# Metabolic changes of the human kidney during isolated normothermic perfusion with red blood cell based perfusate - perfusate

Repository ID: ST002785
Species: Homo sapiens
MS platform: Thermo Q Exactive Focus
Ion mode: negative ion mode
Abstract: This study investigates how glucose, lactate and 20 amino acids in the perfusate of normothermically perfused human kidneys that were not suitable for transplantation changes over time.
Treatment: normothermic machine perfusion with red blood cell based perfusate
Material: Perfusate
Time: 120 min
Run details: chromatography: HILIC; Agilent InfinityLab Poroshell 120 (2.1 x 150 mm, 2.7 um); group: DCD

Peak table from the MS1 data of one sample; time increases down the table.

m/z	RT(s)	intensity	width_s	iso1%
149.108	327	2.5e5	252	13
214.946	327	1.0e5	39	-
159.075	327	9.3e4	282	-
313.051	327	6.8e4	37	-
291.996	327	3.7e4	8	-
215.138	327	5.0e4	273	-
292.923	327	4.0e4	33	-
172.088	327	1.3e5	281	-
186.973	327	5.0e4	21	-
289.985	327	3.7e4	11	-
125.001	328	1.2e5	50	-
171.831	328	8.1e4	142	-
285.270	328	3.6e4	16	-
191.055	328	1.7e5	38	16
217.012	328	1.1e5	35	-
211.008	328	4.2e4	14	-
162.913	328	4.7e4	17	-
89.006	328	4.7e4	5	-
191.107	328	4.5e4	30	-
126.998	328	4.4e4	42	-
248.080	328	3.4e4	8	-
150.002	328	3.2e4	177	-
89.003	329	2.1e5	3	-
181.063	329	5.6e4	3	-
147.056	329	4.0e4	49	-
373.963	329	3.3e4	19	-
377.113	330	6.8e4	36	-
211.082	330	3.2e4	9	-
114.024	330	5.4e4	38	-
199.998	331	4.1e4	17	-
180.059	331	2.3e5	34	-
188.052	331	8.6e4	31	-
156.056	331	3.2e4	61	-
148.096	331	1.1e5	277	-
192.065	331	5.0e4	32	-
174.041	331	4.9e4	42	-
925.705	331	4.4e4	33	-
346.944	331	3.6e4	18	-
216.854	332	1.5e5	152	-
255.993	332	3.6e4	23	-
205.052	332	4.7e4	25	-
179.034	332	3.4e4	31	-
221.012	332	1.1e5	32	-
250.145	332	5.0e4	379	-
213.004	333	8.8e4	46	-
270.975	333	6.6e4	28	-
186.923	333	4.1e4	38	-
89.007	333	5.9e4	8	-
181.063	333	5.5e4	8	-
224.104	333	3.4e4	115	-
92.058	333	3.2e4	33	-
89.048	334	2.1e5	3	-
174.037	334	9.1e4	57	-
193.062	334	2.0e5	37	-
183.069	334	3.9e4	9	-
333.131	334	3.8e4	118	-
148.980	334	1.5e5	66	-
135.027	335	1.4e5	37	-
161.072	335	5.0e4	176	-
163.008	335	4.6e4	159	-
118.031	335	4.2e4	19	-
167.837	335	1.3e5	9	-
134.031	335	4.1e4	35	-
188.949	335	2.2e5	44	-
349.074	335	1.7e5	221	-
94.039	335	6.6e4	35	-
276.135	335	5.3e4	20	-
174.056	335	3.7e4	10	-
140.009	335	3.6e4	12	-
202.041	336	1.4e5	36	-
146.025	336	5.8e4	255	-
378.106	336	4.1e4	21	-
287.989	336	8.0e4	34	-
379.120	336	4.4e4	34	-
241.031	336	4.0e4	2	-
118.927	336	3.4e4	11	-
133.031	336	1.2e5	99	-
243.968	337	7.7e4	33	-
89.042	337	4.6e4	6	-
89.007	337	4.5e4	3	-
169.834	337	1.4e5	148	-
253.119	337	7.6e4	44	-
170.082	338	1.8e5	52	-
161.108	338	1.2e5	270	-
151.061	338	1.1e5	64	-
172.031	338	7.0e4	50	-
239.103	338	6.2e4	32	-
192.056	338	4.1e4	10	-
215.074	338	3.1e4	11	-
186.975	338	4.7e4	13	-
258.997	338	5.0e4	30	-
188.022	339	4.1e4	36	-
181.063	339	5.1e4	5	-
173.082	339	3.2e4	2	-
201.122	339	9.1e4	307	-
89.047	340	2.7e5	6	6
89.002	340	2.7e5	4	-
71.014	340	4.1e4	13	-
89.007	341	4.6e4	5	-
118.927	341	3.2e4	2	-
